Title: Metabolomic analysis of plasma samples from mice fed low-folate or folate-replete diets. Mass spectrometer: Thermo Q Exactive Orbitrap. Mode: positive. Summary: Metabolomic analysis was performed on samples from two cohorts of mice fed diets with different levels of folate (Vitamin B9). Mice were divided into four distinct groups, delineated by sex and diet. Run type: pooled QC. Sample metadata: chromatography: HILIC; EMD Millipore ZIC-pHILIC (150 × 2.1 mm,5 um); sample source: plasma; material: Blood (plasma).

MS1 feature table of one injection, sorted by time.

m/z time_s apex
292.908 1096 6.3e4
182.949 1097 1.0e5
374.856 1097 6.6e4
308.885 1097 6.5e4
226.937 1097 6.3e4
228.232 1097 4.8e4
164.067 1097 4.8e4
576.829 1099 8.9e4
408.890 1099 6.7e4
166.123 1099 5.3e4
430.872 1100 2.5e5
536.837 1100 1.6e5
135.107 1100 1.2e5
608.777 1100 9.7e4
195.088 1100 4.4e4
280.162 1100 4.1e4
228.007 1101 2.8e5
364.900 1101 2.6e5
462.820 1101 2.1e5
470.865 1101 1.6e5
192.965 1101 1.5e5
568.784 1101 1.3e5
674.747 1101 8.1e4
158.118 1101 5.7e4
524.821 1101 5.6e4
502.813 1102 1.7e5
418.856 1102 5.9e4
112.980 1104 2.0e5
212.011 1104 1.0e5
242.963 1104 9.6e4
440.838 1104 7.2e4
152.972 1104 5.7e4
208.155 1104 5.2e4
334.874 1105 7.0e4
127.050 1105 6.9e4
348.927 1105 6.4e4
272.033 1105 5.5e4
518.787 1106 1.2e5
138.919 1106 8.7e4
210.089 1106 8.5e4
152.071 1106 4.9e4
366.210 1106 4.2e4
584.758 1107 1.0e5
292.882 1107 7.1e4
690.722 1107 6.2e4
184.920 1108 2.0e5
332.162 1108 1.1e5
232.040 1108 6.7e4
456.812 1108 4.3e4
113.090 1108 3.8e4
198.923 1110 1.7e5
78.956 1110 1.6e5
218.103 1110 1.4e5
478.794 1110 1.4e5
429.240 1110 1.1e5
153.091 1110 6.5e4
126.074 1110 5.5e4
192.131 1110 5.2e4
141.091 1110 5.0e4
142.098 1110 4.5e4
235.169 1110 3.7e4
372.830 1111 2.8e5
94.930 1111 2.2e5
146.926 1111 2.2e5
388.804 1111 1.2e5
428.796 1111 1.2e5
266.152 1111 8.8e4
173.058 1111 6.1e4
259.130 1112 7.3e4
600.733 1112 5.8e4
180.102 1112 4.8e4
177.055 1112 4.7e4
412.822 1113 2.2e5
322.832 1113 2.0e5
178.873 1113 9.9e4
494.768 1113 9.8e4
245.978 1113 7.9e4
268.864 1113 6.8e4
351.131 1113 6.0e4
162.900 1114 2.5e5
282.839 1114 2.3e5
224.912 1114 7.9e4
510.742 1114 7.0e4
404.777 1114 7.0e4
308.856 1114 6.4e4
338.806 1114 6.3e4
154.123 1114 6.1e4
123.117 1114 5.9e4
268.902 1114 5.1e4
212.178 1116 1.3e5
91.075 1116 5.9e4
229.120 1116 5.8e4
98.071 1116 4.3e4
114.055 1116 4.2e4
200.894 1117 1.4e5
169.086 1117 5.4e4
350.848 1117 4.9e4
300.841 1117 4.3e4
212.112 1118 8.5e4
81.045 1118 5.8e4
